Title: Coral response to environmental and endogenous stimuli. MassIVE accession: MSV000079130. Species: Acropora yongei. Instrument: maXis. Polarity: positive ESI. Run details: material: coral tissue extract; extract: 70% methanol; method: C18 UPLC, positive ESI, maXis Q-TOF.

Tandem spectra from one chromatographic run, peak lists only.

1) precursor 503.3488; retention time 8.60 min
strong (>30%): 109.098 155.081 177.095 207.036 235.067 237.143 295.055 305.274 329.164 339.227 359.280 369.231 403.315 415.325 433.326 435.295 445.283 455.327 463.322 473.246 501.302 501.378

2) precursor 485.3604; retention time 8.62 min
strong (>30%): 104.111 107.966 145.057 153.055 164.083 171.002 177.058 191.105 200.951 216.929 250.937 294.219 324.201 404.796 407.499 415.225 427.278 447.320 456.853 465.259 465.298 481.313

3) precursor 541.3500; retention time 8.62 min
strong (>30%): 145.060 148.081 158.964 159.117 183.175 200.951 223.018 234.159 242.959 265.097 314.288 315.195 317.173 391.190 408.234 443.313 459.239 479.319 482.243 538.383 539.474 539.839

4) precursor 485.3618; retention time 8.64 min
strong (>30%): 111.046 119.080 123.063 127.037 144.987 163.072 180.084 184.075 213.009 232.923 238.927 241.227 289.150 329.240 341.150 351.196 397.301 399.188 416.286 424.258 443.316 483.312

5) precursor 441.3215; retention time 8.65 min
strong (>30%): 130.036 131.084 139.108 147.118 149.129 163.143 166.090 173.092 184.075 193.190 198.142 201.131 213.165 219.108 223.106 301.288 311.270 323.272 383.281 383.328 401.335 425.325

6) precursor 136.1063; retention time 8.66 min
strong (>30%): 106.064 121.089
medium (5-30%): 80.922 93.046 103.055 105.053 107.072 108.073 117.064 119.077 120.081 122.093 134.095 136.110

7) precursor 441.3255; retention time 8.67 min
strong (>30%): 109.101 123.115 133.064 135.115 149.135 157.104 159.113 175.153 198.099 201.009 231.179 253.144 253.201 279.119 281.174 283.234 345.238 365.322 400.269 401.325 424.347 439.247

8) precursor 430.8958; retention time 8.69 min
strong (>30%): 158.964 226.950
medium (5-30%): 107.086 125.133 135.114 141.086 147.085 160.962 176.116 191.101 220.211 271.236 294.944 343.305 344.304 387.319 393.302 403.034 413.348 415.372 429.251 429.288

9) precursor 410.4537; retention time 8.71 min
strong (>30%): 91.055 127.040 134.095 149.022 149.126 173.097 182.921 184.069 185.146 187.151 190.099 191.148 201.080 203.174 209.126 214.257 225.057 241.187 264.954 281.223 303.278 387.243

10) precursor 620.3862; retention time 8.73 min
strong (>30%): 133.101 163.084 184.080 200.951 209.094 211.035 216.927 223.969 226.963 262.910 276.112 289.075 306.095 353.294 391.306 459.407 477.335 589.267 603.448 604.466 618.338 618.545

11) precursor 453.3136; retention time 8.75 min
strong (>30%): 99.038 105.071 149.053 175.111 190.164 211.107 215.096 233.217 252.976 276.075 281.144 294.220 318.235 323.014 323.150 368.900 371.171 393.205 395.216 413.342 435.321 451.323

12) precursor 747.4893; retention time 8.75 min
strong (>30%): 184.070 200.950 293.176
medium (5-30%): 155.008 217.103 227.953 233.120 265.958 290.182 310.925 362.912 379.927 383.136 387.233 435.309 437.284 453.110 498.906 539.414 562.461 566.902 745.492

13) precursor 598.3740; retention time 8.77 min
strong (>30%): 104.103 135.000 140.041 157.062 159.971 166.087 226.939 242.933 277.174 336.256 337.125 362.931 381.280 382.292 393.265 401.317 435.306 451.266 499.373 505.408 596.341 596.400

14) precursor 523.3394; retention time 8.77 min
strong (>30%): 183.060 239.083 303.288 341.295 365.225 453.331 454.339 475.321 499.266
medium (5-30%): 150.126 184.065 217.103 235.860 285.284 363.295 387.265 427.251 451.278 475.772 479.316 485.374 521.393

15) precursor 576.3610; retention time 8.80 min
strong (>30%): 123.045 137.141 158.958 174.932 175.950 227.110 253.143 254.137 290.163 299.123 306.893 309.122 327.232 375.324 385.232 391.204 401.334 407.269 441.252 442.251 501.480 556.335

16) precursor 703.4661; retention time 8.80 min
strong (>30%): 158.961 205.093 226.949 362.930 423.327 462.287 500.496 701.470
medium (5-30%): 170.040 195.061 288.166 301.131 378.710 437.328 455.339 456.333 500.892 521.458 530.193 583.360 603.415 606.328

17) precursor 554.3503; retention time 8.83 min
strong (>30%): 107.968 128.071 145.059 158.963 188.104 209.077 213.108 226.942 262.250 279.080 340.328 409.227 420.439 487.320 489.348 494.247 513.040 526.771 540.226 551.373 552.347 552.825

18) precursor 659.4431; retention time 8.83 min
strong (>30%): 150.098 177.058 226.950 231.026 261.184 262.249 289.177 303.154 347.139 349.271 373.253 497.322 516.469 517.463 534.488 535.506 554.867 555.373 597.384 657.463
medium (5-30%): 235.018 455.076

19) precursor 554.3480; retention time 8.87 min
strong (>30%): 105.071 163.069 216.933 226.956 264.999 340.279 365.184 375.270 416.282 468.279 483.299 483.356 516.308 517.824 518.843 528.329 533.469 542.906 545.357 547.297 552.339 552.393

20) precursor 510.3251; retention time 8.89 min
strong (>30%): 135.118 167.854 177.111 209.074 243.937 247.161 253.148 309.272 363.323 385.178 427.244 467.344 468.368 470.237 490.339 491.344 491.392 502.707 507.343 508.201 508.365 508.594

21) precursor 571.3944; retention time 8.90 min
strong (>30%): 123.080 150.046 158.960 200.948 226.948 228.955 237.005 275.161 329.168 354.194 358.740 365.051 401.322 413.146 447.297 466.387 503.323 524.339 539.340 556.415 569.380 569.421

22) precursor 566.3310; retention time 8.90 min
strong (>30%): 158.965 226.951
medium (5-30%): 118.989 131.089 179.065 240.088 261.184 290.872 321.276 372.200 383.227 407.265 435.291 468.375 491.392 502.341 507.389 517.422 532.359 532.861 533.346 564.379

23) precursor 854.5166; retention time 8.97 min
strong (>30%): 671.486 795.482 796.486
medium (5-30%): 151.069 167.068 184.072 321.175 423.315 433.266 450.315 453.285 550.393 571.361 670.546 712.450 719.420 735.438 793.585 797.477 824.805 850.587 851.630

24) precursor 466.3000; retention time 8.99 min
strong (>30%): 113.057 173.131 209.082 221.112 275.093 319.184 329.242 330.243 345.190 356.266 383.315 425.336 445.361 464.240 464.351
medium (5-30%): 291.152 369.332 384.126 405.317 423.351 443.356 460.310

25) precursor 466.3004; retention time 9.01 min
strong (>30%): 135.115 165.992 203.949 217.185 218.916 251.125 265.963 277.217 307.171 329.241 330.243 367.228 377.288 409.318 414.699 423.319 425.053 426.342 433.916 463.279 463.378 464.235

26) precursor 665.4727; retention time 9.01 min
strong (>30%): 148.012 540.475 541.477 558.482 559.492
medium (5-30%): 130.002 158.968 177.168 211.110 226.946 272.174 279.734 319.262 339.142 391.168 435.356 499.097 538.523 542.480 560.479 566.398 663.852

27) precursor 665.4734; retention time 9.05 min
strong (>30%): 148.013 540.474 541.477 558.484
medium (5-30%): 130.001 226.951 253.138 281.278 500.486 518.520 522.460 542.482 559.491 560.533 647.542
weak (<5%): 259.919 342.110 361.255 381.293 494.361 526.730 559.427

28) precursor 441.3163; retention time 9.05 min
strong (>30%): 149.129 201.165 227.155 331.267 355.258 371.256 373.226 438.503 439.252 439.507
medium (5-30%): 135.125 177.124 242.286 243.216 253.151 265.145 271.312 290.207 322.218 381.281 402.276 439.344

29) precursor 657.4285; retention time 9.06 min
strong (>30%): 128.071 200.948 201.120 253.138 268.184 288.910 299.147 317.094 320.231 343.160 343.197 345.128 347.187 391.330 419.394 495.317 540.873 542.336 559.342 591.444 654.414 655.455

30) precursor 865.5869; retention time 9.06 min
strong (>30%): 131.082 158.963 184.068 196.044 207.994 243.933 263.159 313.269 320.862 360.023 441.341 443.098 445.330 447.346 449.343 472.882 564.225 624.848 757.897 796.616 850.408 862.481

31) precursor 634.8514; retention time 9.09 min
strong (>30%): 158.961 226.951
medium (5-30%): 129.988 184.071 187.102 199.112 215.093 227.199 227.955 235.063 257.191 294.941 329.112 357.120 361.235 411.092 430.928 460.341 485.199 544.371 576.294 632.464

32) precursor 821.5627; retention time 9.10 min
strong (>30%): 104.107 152.034 184.074 185.072 214.186 226.947 232.134 237.118 283.110 317.115 368.259 383.436 393.304 404.285 404.353 419.255 455.091 459.338 498.906 687.467 725.341 763.467

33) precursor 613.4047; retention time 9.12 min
strong (>30%): 135.003 158.966 175.067 200.953 207.199 217.112 226.951 266.056 270.977 300.174 333.173 333.206 359.241 394.300 399.252 412.244 433.254 462.873 504.765 554.243 577.902 611.422

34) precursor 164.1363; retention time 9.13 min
strong (>30%): 120.078 134.094 135.103 148.109 149.118
medium (5-30%): 105.055 106.065 119.071 121.084 122.098 135.130 136.105 137.108

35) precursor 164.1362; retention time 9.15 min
strong (>30%): 134.097 135.104
medium (5-30%): 79.041 93.067 105.057 106.066 107.076 115.053 120.077 121.087 122.089 133.086 136.111 138.089 148.120 149.117
weak (<5%): 134.130

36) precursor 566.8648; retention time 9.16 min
strong (>30%): 226.952
medium (5-30%): 127.076 158.965 164.070 194.942 197.088 207.102 294.946 297.113 299.199 299.306 311.165 441.253 452.308 454.160 467.360 497.364 501.367 545.419 549.638 551.375 555.636

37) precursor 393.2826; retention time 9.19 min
strong (>30%): 149.022 281.170
medium (5-30%): 107.084 121.099 129.988 148.939 150.027 161.090 167.033 197.135 217.200 221.110 223.144 261.132 267.877 282.173 283.174 323.143 334.234 355.295 391.310
weak (<5%): 283.201

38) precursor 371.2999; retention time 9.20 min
strong (>30%): 101.060 111.044 129.054 130.058
medium (5-30%): 102.064 112.046 117.858 147.064 164.151 170.837 205.147 324.324 369.414
weak (<5%): 129.109 330.146

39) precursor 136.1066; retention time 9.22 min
strong (>30%): 106.065 120.081 121.088
medium (5-30%): 47.988 119.074 120.924 122.093 134.097 136.111

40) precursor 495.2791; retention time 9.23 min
strong (>30%): 91.051 123.041 130.127 150.131 158.967 177.097 226.951 234.134 248.988 277.145 352.909 377.320 401.385 414.323 419.349 429.294 449.256 455.334 475.391 485.059 493.343
medium (5-30%): 220.923

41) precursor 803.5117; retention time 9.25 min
strong (>30%): 413.267 414.269
medium (5-30%): 184.071 226.955 393.297 566.886 801.526
weak (<5%): 186.078 301.142 306.887 389.820 391.283 431.351 435.320 498.890 507.399 517.218 567.331 624.421 647.451 689.384 800.604

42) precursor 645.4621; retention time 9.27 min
strong (>30%): 262.254 280.266 500.481 518.494 519.505 547.441 548.437
medium (5-30%): 109.100 135.116 200.955 219.097 226.953 265.957 273.339 282.225 309.189 319.246 336.939 418.353 441.306 525.448 591.891

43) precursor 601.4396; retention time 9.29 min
strong (>30%): 110.100 158.966 159.969 191.096 229.127 288.224 331.903 362.925 446.276 454.338 527.388 531.398 533.370 533.415 536.380 545.349 557.387 558.586 565.266 573.548 598.381 599.472

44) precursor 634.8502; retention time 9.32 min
strong (>30%): 226.949
medium (5-30%): 117.066 129.071 158.963 187.108 227.290 235.130 259.930 265.141 271.140 284.115 294.859 294.935 295.125 337.198 362.916 415.254 419.316 458.319 536.405 571.398 632.486

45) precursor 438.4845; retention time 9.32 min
strong (>30%): 97.066 107.047 173.097 185.053 199.064 217.082 228.284 242.287 244.219 272.913 301.208 341.296 371.178 381.308 399.314 404.717 434.907 436.357

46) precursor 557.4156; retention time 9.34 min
strong (>30%): 123.120 135.083 158.962 200.956 219.918 227.064 239.175 268.965 281.097 283.270 290.131 296.131 343.137 420.322 421.274 470.296 487.410 501.344 510.291 554.384 555.431 555.581

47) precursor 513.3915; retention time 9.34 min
strong (>30%): 90.975 97.064 104.108 158.964 171.889 171.978 189.119 200.955 226.945 228.900 243.926 251.197 289.152 308.246 311.135 359.217 405.317 447.337 470.300 473.659 493.258 508.257

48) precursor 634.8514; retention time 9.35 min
strong (>30%): 226.949
medium (5-30%): 135.046 157.101 158.963 163.109 164.066 184.074 199.137 203.114 223.090 235.105 277.174 287.162 294.933 295.108 298.303 304.168 320.982 349.206 362.917 501.884 631.440

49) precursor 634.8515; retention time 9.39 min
strong (>30%): 158.961 226.952
medium (5-30%): 132.987 138.138 143.091 152.119 156.009 175.154 221.155 228.955 233.112 248.145 265.181 294.940 334.246 361.244 385.233 391.311 417.340 437.271 453.350 497.336

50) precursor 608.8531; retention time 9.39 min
strong (>30%): 200.951
medium (5-30%): 150.126 153.102 162.100 201.957 218.123 226.949 235.143 236.176 259.034 336.933 356.182 446.911 458.373 469.354 476.165 493.350 519.366 529.461 541.286 606.441 606.588

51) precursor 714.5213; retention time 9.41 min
strong (>30%): 262.253 263.256 516.475
medium (5-30%): 196.071 200.956 210.215 245.222 250.046 280.259 281.262 368.312 443.315 492.769 504.478 505.478 517.477 518.494 519.484 520.499 534.487 535.494 547.404

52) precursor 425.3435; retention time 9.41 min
strong (>30%): 67.888 105.067 137.061 137.129 219.096 244.259 283.237 295.146 296.749 323.186 338.142 358.151 408.309 423.207
medium (5-30%): 300.290 333.125

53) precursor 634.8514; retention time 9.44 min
strong (>30%): 158.963 226.950
medium (5-30%): 107.080 150.128 167.109 173.073 181.049 207.135 217.117 224.138 227.948 265.137 268.267 280.900 294.938 358.047 362.930 363.943 443.301 457.351 497.319 519.335

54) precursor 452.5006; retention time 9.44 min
strong (>30%): 128.950 132.965 157.089 167.127 182.906 200.951 201.949 228.265 247.000 255.167 262.254 270.318 305.196 321.231 324.804 339.287 391.308 397.359 416.308 434.425 437.654 450.183

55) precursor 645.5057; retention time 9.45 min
strong (>30%): 135.116 264.268 502.499 503.495 508.319 520.507 521.511
medium (5-30%): 109.006 138.032 230.038 262.248 363.277 500.493 501.480 518.496 520.617 522.513 525.429 547.358 626.421 642.926 643.470

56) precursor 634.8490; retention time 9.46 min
strong (>30%): 226.950
medium (5-30%): 109.097 151.126 158.961 227.140 227.960 230.044 249.161 266.157 276.198 277.131 328.153 335.228 349.259 362.925 431.280 481.363 492.288 497.306 565.345 613.458 632.440

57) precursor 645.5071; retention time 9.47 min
strong (>30%): 264.268 502.502 503.501 520.509 521.510
medium (5-30%): 121.099 126.041 133.104 150.136 199.028 200.950 216.922 233.118 262.251 265.278 280.253 380.295 500.477 518.483 524.480 529.474 627.519

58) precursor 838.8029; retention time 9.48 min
strong (>30%): 226.952 362.926 430.917 498.900
medium (5-30%): 158.965 205.014 231.092 295.941 365.956 377.301 407.220 432.923 500.306 514.889 566.885 569.380 573.438 639.529 647.891 709.543 774.578 836.571

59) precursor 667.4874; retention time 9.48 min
strong (>30%): 130.000 142.948 148.012 158.963 163.143 200.950 207.133 216.934 226.946 302.911 392.094 405.339 532.367 542.487 543.494 560.501 561.506 582.884 583.379 595.400 664.464
medium (5-30%): 150.129

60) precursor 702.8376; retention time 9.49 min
strong (>30%): 226.951 362.923
medium (5-30%): 133.051 158.962 265.959 289.167 294.940 315.113 328.179 408.901 415.134 430.896 484.363 484.411 497.317 501.342 501.391 514.456 629.438 671.387 681.408 699.474

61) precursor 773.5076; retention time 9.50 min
strong (>30%): 184.068 209.112 226.950 310.916 362.933 397.111 430.910 534.432 689.489 771.503
medium (5-30%): 158.964 256.089 274.148 283.077 296.989 402.376 437.357 583.865 647.421 711.424 713.472 771.539

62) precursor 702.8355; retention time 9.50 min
strong (>30%): 226.952 362.919
medium (5-30%): 163.100 167.099 227.957 247.196 256.962 294.940 313.201 351.196 363.919 364.234 378.915 425.104 430.323 430.915 431.215 488.336 541.387 624.874 641.374 657.450

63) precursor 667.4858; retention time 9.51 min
strong (>30%): 148.013 560.510
medium (5-30%): 101.972 130.007 149.056 150.068 158.972 200.953 226.949 255.105 328.897 379.904 415.313 422.465 463.379 515.455 531.523 540.488 543.471 543.513 544.505 610.422
